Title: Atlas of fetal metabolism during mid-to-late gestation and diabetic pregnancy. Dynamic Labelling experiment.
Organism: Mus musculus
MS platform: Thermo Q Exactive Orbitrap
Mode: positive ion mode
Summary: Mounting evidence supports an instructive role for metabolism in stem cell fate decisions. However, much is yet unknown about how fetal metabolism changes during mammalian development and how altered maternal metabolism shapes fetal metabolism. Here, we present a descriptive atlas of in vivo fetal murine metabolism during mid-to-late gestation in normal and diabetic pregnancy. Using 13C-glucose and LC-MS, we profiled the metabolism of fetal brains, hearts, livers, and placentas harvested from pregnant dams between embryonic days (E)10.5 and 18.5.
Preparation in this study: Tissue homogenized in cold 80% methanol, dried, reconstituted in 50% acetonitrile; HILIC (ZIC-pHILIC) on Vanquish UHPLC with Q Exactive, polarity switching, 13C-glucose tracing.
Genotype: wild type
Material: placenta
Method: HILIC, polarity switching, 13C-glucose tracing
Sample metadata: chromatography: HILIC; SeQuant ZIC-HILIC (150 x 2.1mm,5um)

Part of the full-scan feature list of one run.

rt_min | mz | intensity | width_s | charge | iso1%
5.51 | 205.0999 | 1.2e4 | 33 | - | -
5.51 | 95.0493 | 8.8e3 | 13 | - | -
5.51 | 219.1735 | 8.5e3 | 27 | - | -
5.51 | 445.1364 | 8.3e3 | 30 | - | -
5.51 | 153.0905 | 6.5e3 | 23 | - | -
5.51 | 151.1112 | 5.9e3 | 30 | - | -
5.51 | 250.9341 | 5.9e3 | 14 | - | -
5.56 | 234.1325 | 7.6e4 | 30 | 1 | 15
5.56 | 118.0652 | 6.0e4 | 20 | - | -
5.56 | 257.9916 | 5.3e4 | 13 | - | -
5.56 | 242.0178 | 5.2e4 | 17 | - | -
5.56 | 121.0644 | 3.6e4 | 17 | - | -
5.56 | 112.1162 | 2.8e4 | 47 | - | -
5.56 | 204.0082 | 2.7e4 | 13 | - | -
5.56 | 149.0261 | 2.6e4 | 10 | - | -
5.56 | 155.0810 | 1.7e4 | 27 | - | -
5.56 | 170.1169 | 1.7e4 | 43 | - | -
5.56 | 237.1425 | 1.4e4 | 23 | - | -
5.56 | 99.0554 | 1.3e4 | 43 | - | -
5.56 | 109.0648 | 1.2e4 | 30 | - | -
5.56 | 270.1184 | 1.1e4 | 20 | - | -
5.56 | 103.0543 | 1.0e4 | 16 | - | -
5.56 | 195.0872 | 9.2e3 | 40 | - | -
5.56 | 288.2015 | 9.1e3 | 17 | - | -
5.56 | 244.1104 | 8.3e3 | 20 | - | -
5.56 | 433.3286 | 7.3e3 | 40 | - | -
5.56 | 256.2621 | 7.1e3 | 30 | - | -
5.56 | 208.0595 | 6.4e3 | 13 | - | -
5.56 | 245.1486 | 4.1e3 | 23 | - | -
5.62 | 229.1173 | 6.1e4 | 50 | - | -
5.62 | 161.0914 | 5.6e4 | 20 | - | -
5.62 | 227.0782 | 2.9e4 | 13 | - | -
5.62 | 126.0910 | 2.6e4 | 30 | - | -
5.62 | 116.0782 | 2.3e4 | 23 | - | -
5.62 | 262.0675 | 1.4e4 | 23 | - | -
5.62 | 228.0526 | 1.1e4 | 33 | - | -
5.62 | 172.1519 | 9.6e3 | 40 | - | -
5.62 | 206.1018 | 9.1e3 | 20 | - | -
5.62 | 245.1121 | 6.2e3 | 40 | - | -
5.62 | 108.0808 | 5.1e3 | 33 | - | -
